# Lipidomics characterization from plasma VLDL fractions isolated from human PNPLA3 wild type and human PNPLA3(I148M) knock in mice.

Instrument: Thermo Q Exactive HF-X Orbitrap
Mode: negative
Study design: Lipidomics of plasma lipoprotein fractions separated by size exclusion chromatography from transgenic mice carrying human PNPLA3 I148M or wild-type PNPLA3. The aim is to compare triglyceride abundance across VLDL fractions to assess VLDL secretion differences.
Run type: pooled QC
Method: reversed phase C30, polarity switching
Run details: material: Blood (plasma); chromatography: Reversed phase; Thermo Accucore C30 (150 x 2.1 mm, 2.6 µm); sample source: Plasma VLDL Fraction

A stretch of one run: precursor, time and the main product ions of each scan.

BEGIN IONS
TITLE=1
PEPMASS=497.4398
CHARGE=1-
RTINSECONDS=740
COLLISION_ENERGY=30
481.4080 100
91.0210 47
401.1205 28
75.8920 26
88.9602 25
66.0569 25
381.1953 24
222.2420 24
381.9876 23
415.0446 23
71.0585 21
209.2281 21
END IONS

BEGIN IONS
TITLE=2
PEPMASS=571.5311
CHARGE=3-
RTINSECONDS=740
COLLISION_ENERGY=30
214.5571 100
1204.5240 30
600.9244 28
162.1322 27
465.3956 25
400.4094 24
430.8954 24
867.4880 24
1084.0343 23
313.5137 23
948.7661 22
145.0207 22
202.6481 22
132.1958 20
474.6086 20
246.6056 20
136.8790 19
END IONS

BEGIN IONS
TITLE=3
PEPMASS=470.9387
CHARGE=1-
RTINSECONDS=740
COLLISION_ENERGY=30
210.8886 100
210.8789 22
210.9030 13
466.3068 11
209.2572 10
187.2366 10
86.9819 9
97.1218 9
104.0929 9
101.0237 9
134.8807 9
61.9466 8
END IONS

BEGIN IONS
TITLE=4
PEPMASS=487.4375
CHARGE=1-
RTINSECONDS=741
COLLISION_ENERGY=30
210.7848 100
61.9875 14
210.7958 13
64.0052 8
180.9226 8
112.0617 7
END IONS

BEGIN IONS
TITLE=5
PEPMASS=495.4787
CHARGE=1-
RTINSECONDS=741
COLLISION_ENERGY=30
495.4781 100
59.0127 65
465.4693 28
451.4508 28
138.9205 12
162.1554 12
168.8161 11
144.1891 11
302.0235 11
145.9116 10
END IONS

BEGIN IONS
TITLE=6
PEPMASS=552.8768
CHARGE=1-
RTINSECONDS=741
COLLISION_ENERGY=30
505.8205 100
157.2030 88
225.0104 83
147.8204 83
348.6565 82
188.1635 79
158.1197 77
250.0975 75
317.9300 74
END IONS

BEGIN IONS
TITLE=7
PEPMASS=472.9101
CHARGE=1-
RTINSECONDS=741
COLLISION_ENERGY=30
87.0754 100
186.9150 94
292.3255 88
111.0247 82
176.9808 81
57.0355 75
END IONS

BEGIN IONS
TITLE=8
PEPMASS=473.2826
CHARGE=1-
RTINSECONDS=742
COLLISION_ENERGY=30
473.2825 100
211.1455 29
211.1325 23
78.0105 6
391.4553 5
217.0060 5
278.9570 5
221.8496 4
END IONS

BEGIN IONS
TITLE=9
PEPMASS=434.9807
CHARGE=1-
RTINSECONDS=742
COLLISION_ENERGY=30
101.0770 100
97.9964 88
243.8717 83
66.0022 83
192.2094 78
END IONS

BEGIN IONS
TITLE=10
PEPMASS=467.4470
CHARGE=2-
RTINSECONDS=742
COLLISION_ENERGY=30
467.4467 100
210.6721 40
423.4218 33
437.4370 20
87.0439 8
302.5920 5
665.7960 4
856.1602 4
915.9626 4
786.5481 3
645.9299 3
647.8000 3
151.4383 3
207.7859 3
381.2339 3
115.0752 3
387.8797 3
145.3594 3
END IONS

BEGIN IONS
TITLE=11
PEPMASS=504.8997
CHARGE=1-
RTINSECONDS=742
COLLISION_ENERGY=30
155.0719 100
398.9189 95
315.1279 80
205.8033 80
249.8852 74
END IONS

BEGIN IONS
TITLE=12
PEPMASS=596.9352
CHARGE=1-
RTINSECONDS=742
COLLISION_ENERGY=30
100.9325 100
115.9196 95
238.2184 54
62.9899 48
61.9781 46
53.0241 46
END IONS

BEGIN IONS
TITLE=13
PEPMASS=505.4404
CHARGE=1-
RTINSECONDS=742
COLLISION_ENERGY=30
316.0147 100
162.1400 94
444.0523 88
77.0395 83
74.9012 82
154.9451 79
230.0766 79
337.9557 77
285.7131 76
END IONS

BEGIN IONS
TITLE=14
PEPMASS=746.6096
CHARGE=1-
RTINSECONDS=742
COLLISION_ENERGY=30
61.9873 100
541.6421 5
256.8427 4
120.9033 4
114.9954 4
165.9278 4
90.1183 4
END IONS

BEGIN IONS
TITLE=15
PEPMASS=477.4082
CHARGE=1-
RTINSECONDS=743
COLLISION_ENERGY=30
210.2476 100
249.9048 7
350.1417 7
52.9137 6
193.0388 6
232.9376 6
57.9643 6
462.2664 6
188.2075 6
END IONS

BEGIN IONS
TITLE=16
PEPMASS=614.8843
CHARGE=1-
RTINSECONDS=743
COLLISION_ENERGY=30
100.9324 100
564.2888 98
260.9393 90
526.8752 88
546.2900 84
115.9197 84
152.9936 81
64.0408 78
135.9993 75
115.0623 71
END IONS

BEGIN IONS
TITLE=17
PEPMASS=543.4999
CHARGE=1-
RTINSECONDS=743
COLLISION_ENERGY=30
263.2169 100
376.7375 91
162.1405 90
335.2132 89
210.8130 83
113.1271 67
END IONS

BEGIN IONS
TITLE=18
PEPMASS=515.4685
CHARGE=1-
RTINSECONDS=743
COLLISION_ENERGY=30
210.9914 100
210.9785 63
124.9286 16
162.1544 15
464.2477 14
59.9381 12
END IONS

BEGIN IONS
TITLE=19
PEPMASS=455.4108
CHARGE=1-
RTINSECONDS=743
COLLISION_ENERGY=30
455.4104 100
59.0127 25
335.0668 15
66.0764 15
347.7601 15
267.8907 14
162.1519 13
328.9348 13
51.9481 12
END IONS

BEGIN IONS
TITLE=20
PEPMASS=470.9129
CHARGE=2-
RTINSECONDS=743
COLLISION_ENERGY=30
214.5540 100
214.5663 72
302.5966 62
162.1476 42
283.5827 40
456.9985 39
561.2239 38
612.3454 38
545.4677 37
310.9064 36
120.4592 35
398.4769 35
162.8850 35
73.5705 34
80.6910 33
74.0265 30
END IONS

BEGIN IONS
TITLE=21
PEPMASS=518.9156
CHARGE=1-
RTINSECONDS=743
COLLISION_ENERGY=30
210.8169 100
302.5917 14
111.6242 9
240.5443 8
401.7773 8
126.3141 8
60.1838 8
53.0255 7
231.5225 7
66.3904 7
75.3698 7
END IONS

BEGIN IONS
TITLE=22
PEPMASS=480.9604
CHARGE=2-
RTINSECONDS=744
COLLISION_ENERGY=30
451.4514 100
302.6074 88
409.3126 39
700.5348 36
311.0944 28
716.3210 28
542.4691 27
112.8903 26
764.9623 26
282.4049 26
693.0963 26
687.0734 25
296.9174 24
173.0682 24
93.6388 24
89.1140 23
104.2397 23
93.4425 23
END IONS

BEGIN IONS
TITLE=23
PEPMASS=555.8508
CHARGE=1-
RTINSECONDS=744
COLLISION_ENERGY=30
211.1779 100
211.1912 40
93.0168 30
61.9872 19
435.4545 13
411.4976 12
51.0464 12
230.8192 12
118.0754 12
202.0123 12
89.0186 12
65.8896 11
124.1623 11
422.8099 11
END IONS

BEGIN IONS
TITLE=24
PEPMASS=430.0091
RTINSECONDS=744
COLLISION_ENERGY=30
128.0092 100
210.7520 14
279.0104 13
263.1795 11
390.6577 9
362.8282 9
133.1733 8
END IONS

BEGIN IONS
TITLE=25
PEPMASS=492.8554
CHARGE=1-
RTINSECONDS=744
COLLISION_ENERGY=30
346.3903 100
309.3740 99
215.9458 97
154.1003 96
120.9098 92
170.0330 91
110.9191 88
78.0834 79
END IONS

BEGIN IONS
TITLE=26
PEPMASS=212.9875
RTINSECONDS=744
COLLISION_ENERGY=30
128.0092 100
118.9231 41
168.9888 39
112.9844 12
152.9850 6
132.0701 5
50.0139 4
166.9930 4
157.9513 4
END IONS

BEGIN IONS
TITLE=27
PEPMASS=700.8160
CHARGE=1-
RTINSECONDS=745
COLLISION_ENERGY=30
115.9198 100
100.9326 95
158.9746 57
579.9631 51
169.1496 48
479.8239 44
435.4450 44
66.0418 37
END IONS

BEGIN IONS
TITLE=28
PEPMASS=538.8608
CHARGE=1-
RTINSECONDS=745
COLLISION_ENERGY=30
59.0128 100
91.0209 56
327.2247 52
268.3240 52
170.1204 51
218.0240 48
END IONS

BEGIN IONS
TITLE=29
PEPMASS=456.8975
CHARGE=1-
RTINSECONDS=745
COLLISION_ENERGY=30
93.0165 100
247.8692 92
419.4566 89
77.9329 84
END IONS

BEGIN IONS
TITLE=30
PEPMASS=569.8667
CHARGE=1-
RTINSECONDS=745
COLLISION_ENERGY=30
61.9873 100
377.8218 58
499.1328 55
90.0549 54
230.9882 48
END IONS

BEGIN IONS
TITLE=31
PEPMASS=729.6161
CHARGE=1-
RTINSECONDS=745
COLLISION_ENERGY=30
545.2023 100
428.9846 91
662.7662 87
606.8608 83
79.0109 79
121.0699 76
112.1517 75
END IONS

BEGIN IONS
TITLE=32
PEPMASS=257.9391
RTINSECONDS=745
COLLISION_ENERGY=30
257.9390 100
211.3395 21
128.0091 8
211.3556 3
88.3575 2
69.4000 2
86.7038 2
73.9968 2
141.7978 2
159.6651 2
END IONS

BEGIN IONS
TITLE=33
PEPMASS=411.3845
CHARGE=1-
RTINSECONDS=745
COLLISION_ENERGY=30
411.3847 100
381.3743 19
59.0128 15
365.3789 12
227.0793 9
306.1422 8
234.2313 8
245.9915 8
END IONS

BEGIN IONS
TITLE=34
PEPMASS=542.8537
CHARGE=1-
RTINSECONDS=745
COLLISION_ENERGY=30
62.0132 100
71.9189 95
431.1487 87
75.9937 86
521.5907 82
206.0033 82
71.0620 82
384.6797 80
135.8183 79
85.9449 79
80.9421 76
73.9511 73
END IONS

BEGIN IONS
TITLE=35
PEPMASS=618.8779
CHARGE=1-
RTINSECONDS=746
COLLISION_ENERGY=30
115.9195 100
100.9324 50
479.9767 47
84.1187 43
310.3076 42
74.0217 42
288.9916 41
74.0241 39
52.9966 36
END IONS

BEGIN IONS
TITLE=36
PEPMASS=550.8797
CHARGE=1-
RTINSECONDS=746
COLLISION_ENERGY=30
432.0850 100
232.8571 99
162.9113 98
58.0373 97
95.8554 90
END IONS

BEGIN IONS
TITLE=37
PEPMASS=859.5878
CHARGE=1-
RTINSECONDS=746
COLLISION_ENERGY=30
115.9197 100
158.9747 62
100.9326 59
214.8680 27
533.5718 8
759.4924 8
502.3131 8
726.4831 7
177.0325 6
61.9983 6
103.9671 6
END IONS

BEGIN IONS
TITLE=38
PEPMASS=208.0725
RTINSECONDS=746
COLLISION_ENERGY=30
166.0616 100
208.0721 8
62.9845 8
122.0145 7
182.1228 7
END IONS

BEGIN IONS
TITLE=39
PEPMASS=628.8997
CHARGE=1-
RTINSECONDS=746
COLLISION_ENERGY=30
151.8765 100
119.0552 97
72.0429 94
128.9893 92
148.9449 86
156.9989 83
END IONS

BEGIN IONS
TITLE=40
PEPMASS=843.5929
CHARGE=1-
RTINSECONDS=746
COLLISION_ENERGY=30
115.9196 100
158.9745 87
100.9326 56
631.6646 8
454.8339 8
364.7054 8
732.7057 7
96.8743 7
222.2652 7
127.1269 7
169.8372 6
END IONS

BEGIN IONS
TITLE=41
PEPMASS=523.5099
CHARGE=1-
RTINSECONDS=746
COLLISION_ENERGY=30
523.5087 100
59.0127 74
493.4974 55
61.9873 48
283.2299 27
56.9426 26
311.2362 22
END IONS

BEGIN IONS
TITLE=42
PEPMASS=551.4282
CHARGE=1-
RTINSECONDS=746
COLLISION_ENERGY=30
59.0127 100
279.9209 54
482.4771 49
97.0381 47
339.3175 46
86.0759 42
224.0836 42
91.0210 42
157.1784 41
120.0926 36
END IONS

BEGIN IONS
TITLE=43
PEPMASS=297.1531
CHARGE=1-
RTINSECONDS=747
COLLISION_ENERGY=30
297.1530 100
210.2402 20
210.2532 3
56.9450 2
197.7701 2
214.8194 1
144.0245 1
154.9928 1
53.0679 1
253.8611 1
143.0266 1
END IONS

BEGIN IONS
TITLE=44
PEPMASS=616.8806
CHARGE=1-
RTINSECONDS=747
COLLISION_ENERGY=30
115.9196 100
86.9186 83
479.0346 72
511.0131 71
136.9659 69
61.9929 68
467.3231 68
207.8878 67
122.9772 62
160.0325 61
166.1209 60
END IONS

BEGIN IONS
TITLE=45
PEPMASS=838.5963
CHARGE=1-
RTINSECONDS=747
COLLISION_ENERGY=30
303.2327 100
700.4193 18
329.2506 13
129.8501 12
563.9363 12
492.3437 12
147.9069 11
713.3363 11
180.9045 11
200.0292 10
95.1000 10
401.0518 10
576.9937 10
94.0163 10
378.1450 10
81.0359 9
232.1178 9
END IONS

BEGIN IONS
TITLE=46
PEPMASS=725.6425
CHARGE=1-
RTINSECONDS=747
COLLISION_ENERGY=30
220.7840 100
499.7137 96
212.1395 94
64.0507 82
169.0638 82
582.4769 80
186.9252 79
158.1659 78
177.1604 78
440.7422 78
58.9635 76
END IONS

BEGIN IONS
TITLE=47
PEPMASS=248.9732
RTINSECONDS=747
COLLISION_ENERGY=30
248.9731 100
212.1309 1
112.9846 1
END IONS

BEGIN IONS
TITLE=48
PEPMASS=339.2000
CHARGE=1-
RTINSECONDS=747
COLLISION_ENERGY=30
339.2000 100
113.9814 3
94.9736 3
215.2716 3
306.9477 3
89.0442 2
END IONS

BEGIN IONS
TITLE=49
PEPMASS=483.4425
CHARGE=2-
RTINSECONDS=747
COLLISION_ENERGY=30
483.4423 100
210.6236 57
210.6112 21
302.5940 17
467.3937 10
858.9751 9
933.0920 8
644.7281 7
594.4597 6
302.6123 6
338.1028 6
71.5105 6
381.2906 6
714.5966 6
153.1731 5
185.3140 5
120.2820 5
107.3262 5
END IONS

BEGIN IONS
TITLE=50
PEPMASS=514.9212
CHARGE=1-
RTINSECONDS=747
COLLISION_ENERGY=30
66.0855 100
368.2459 97
167.7963 89
162.1597 88
363.0336 86
116.1107 85
119.8499 83
END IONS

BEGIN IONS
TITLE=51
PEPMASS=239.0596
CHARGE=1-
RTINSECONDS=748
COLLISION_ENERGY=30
223.0281 100
210.7978 31
195.1382 14
91.0209 6
93.0167 5
51.9971 3
146.9760 2
137.8869 2
END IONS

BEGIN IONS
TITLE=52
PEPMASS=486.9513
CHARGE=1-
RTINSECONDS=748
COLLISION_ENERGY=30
162.1757 100
120.9536 86
353.7477 76
58.0667 75
197.9947 75
57.0697 71
76.0766 69
56.9589 64
END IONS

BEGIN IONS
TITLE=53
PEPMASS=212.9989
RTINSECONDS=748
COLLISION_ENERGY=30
128.0092 100
118.9231 58
168.9886 40
112.9847 17
162.1602 5
174.8954 5
169.1227 4
153.0330 4
82.9674 4
133.9165 4
END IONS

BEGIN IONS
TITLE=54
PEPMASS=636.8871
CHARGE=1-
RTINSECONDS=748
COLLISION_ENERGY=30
115.9195 100
64.0918 73
222.2715 60
61.9872 60
149.0362 59
320.7790 59
295.8748 54
308.1414 53
74.0024 53
349.7197 53
92.0734 52
END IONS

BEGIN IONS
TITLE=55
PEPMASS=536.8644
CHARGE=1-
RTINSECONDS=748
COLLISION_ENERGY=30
136.8835 100
451.1382 96
121.1215 94
486.8862 86
74.9369 83
87.0839 73
END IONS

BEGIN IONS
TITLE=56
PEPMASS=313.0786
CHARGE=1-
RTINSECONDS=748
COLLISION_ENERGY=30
91.0210 100
114.9259 9
223.1196 9
283.9125 8
304.7175 8
69.9541 8
56.9547 8
END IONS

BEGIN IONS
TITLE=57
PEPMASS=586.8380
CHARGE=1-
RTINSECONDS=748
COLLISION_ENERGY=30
214.8314 100
214.8447 44
354.2617 35
366.2921 29
547.8773 29
246.0780 29
332.7269 29
415.1494 29
91.1250 28
266.2554 27
108.1091 25
143.0384 25
END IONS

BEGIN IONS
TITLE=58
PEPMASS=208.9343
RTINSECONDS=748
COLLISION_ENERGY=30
149.9938 100
100.9389 96
112.9845 89
135.0343 86
60.0201 81
190.8715 81
164.1448 80
END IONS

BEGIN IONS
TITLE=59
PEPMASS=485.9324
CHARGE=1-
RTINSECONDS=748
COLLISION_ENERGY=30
61.9872 100
93.0165 69
178.8116 64
297.9403 55
294.1265 55
297.2005 54
175.0987 53
73.9905 52
100.9168 47
END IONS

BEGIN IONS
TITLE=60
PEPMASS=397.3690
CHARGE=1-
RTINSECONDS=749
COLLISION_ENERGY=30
397.3687 100
210.2169 99
59.0127 85
210.2043 60
210.1960 13
276.9247 12
187.8011 11
53.0337 10
257.9969 10
150.8293 10
201.7853 9
150.8216 9
END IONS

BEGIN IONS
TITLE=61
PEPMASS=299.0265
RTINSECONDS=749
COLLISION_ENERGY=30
299.0267 100
282.9951 51
142.9812 16
52.9023 16
246.9825 15
200.2469 15
162.1566 14
138.1393 12
END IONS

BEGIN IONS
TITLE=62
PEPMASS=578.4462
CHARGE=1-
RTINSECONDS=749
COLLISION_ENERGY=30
502.1974 100
61.9872 91
316.9408 64
426.4783 64
313.1640 60
174.8207 59
END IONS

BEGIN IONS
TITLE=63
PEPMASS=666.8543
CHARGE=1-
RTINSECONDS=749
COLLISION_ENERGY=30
115.9196 100
100.9326 74
158.9747 70
283.8204 26
504.8976 23
182.8152 18
97.9409 17
END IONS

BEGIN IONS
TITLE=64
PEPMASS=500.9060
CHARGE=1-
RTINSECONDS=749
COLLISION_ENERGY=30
212.9154 100
93.0167 27
476.3028 16
292.3175 16
69.8963 15
145.0771 14
321.1781 13
320.9064 13
146.0090 13
95.9045 12
END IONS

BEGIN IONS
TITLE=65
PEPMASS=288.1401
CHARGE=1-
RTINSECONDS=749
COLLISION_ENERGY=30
245.0852 100
214.2240 59
202.0299 32
99.9246 20
69.9106 17
195.8762 15
123.9313 15
96.0643 14
187.0419 13
100.9325 13
53.9708 13
231.9393 13
83.9131 12
END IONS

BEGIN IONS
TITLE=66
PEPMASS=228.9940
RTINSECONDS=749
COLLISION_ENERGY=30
112.9846 100
182.9882 39
160.9754 16
211.1334 13
132.9906 12
68.9947 10
99.9245 10
119.9396 10
226.8769 9
95.9917 8
END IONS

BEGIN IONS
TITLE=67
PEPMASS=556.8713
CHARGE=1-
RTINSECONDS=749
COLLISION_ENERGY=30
93.0168 100
252.1013 80
158.0256 76
350.9985 74
183.9318 66
165.9567 65
196.0404 61
153.9570 59
END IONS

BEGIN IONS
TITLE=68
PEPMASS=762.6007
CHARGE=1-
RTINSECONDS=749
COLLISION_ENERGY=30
61.9872 100
700.5868 9
489.3717 6
279.9678 6
145.1420 6
384.3120 5
568.4622 5
235.2010 5
367.3782 5
255.2675 5
273.7781 5
162.1321 5
461.1588 5
126.8645 4
129.8835 4
END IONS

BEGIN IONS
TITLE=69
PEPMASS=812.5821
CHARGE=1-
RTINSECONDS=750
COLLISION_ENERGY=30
303.2330 100
128.0091 27
700.1027 20
259.2435 16
708.8152 12
740.6116 11
363.2959 11
639.9782 11
431.4675 10
158.1874 10
115.9192 9
209.8434 9
105.0418 9
116.8690 9
598.3636 9
358.3156 9
137.1535 9
177.0426 9
END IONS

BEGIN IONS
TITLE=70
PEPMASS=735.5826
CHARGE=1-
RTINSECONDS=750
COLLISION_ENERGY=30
700.4037 100
725.9751 78
558.2174 73
383.3138 71
494.4372 67
561.6143 66
145.9969 62
181.0903 61
105.9521 55
END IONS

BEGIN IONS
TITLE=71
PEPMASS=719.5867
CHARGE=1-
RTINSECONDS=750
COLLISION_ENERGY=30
61.9873 100
420.6640 46
306.7123 46
235.7488 43
375.7481 42
698.0417 41
384.7105 40
320.6779 39
229.8728 39
213.2726 38
62.9678 34
END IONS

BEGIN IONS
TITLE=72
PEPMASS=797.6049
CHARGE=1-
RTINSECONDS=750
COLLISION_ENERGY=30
288.2928 100
241.2170 31
112.9845 6
168.0421 5
60.9316 3
154.8733 3
689.8677 3
772.4527 3
354.7594 3
473.0132 3
180.8190 3
331.7194 3
292.7278 3
END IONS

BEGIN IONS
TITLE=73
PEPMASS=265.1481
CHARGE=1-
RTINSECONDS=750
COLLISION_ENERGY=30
265.1478 100
96.9588 10
76.9456 4
75.0638 4
END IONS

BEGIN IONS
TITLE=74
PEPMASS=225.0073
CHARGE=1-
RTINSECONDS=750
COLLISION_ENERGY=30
225.0073 100
208.9761 17
213.0713 13
213.0836 13
146.1711 5
124.0145 5
74.9131 4
221.8938 4
189.8295 4
END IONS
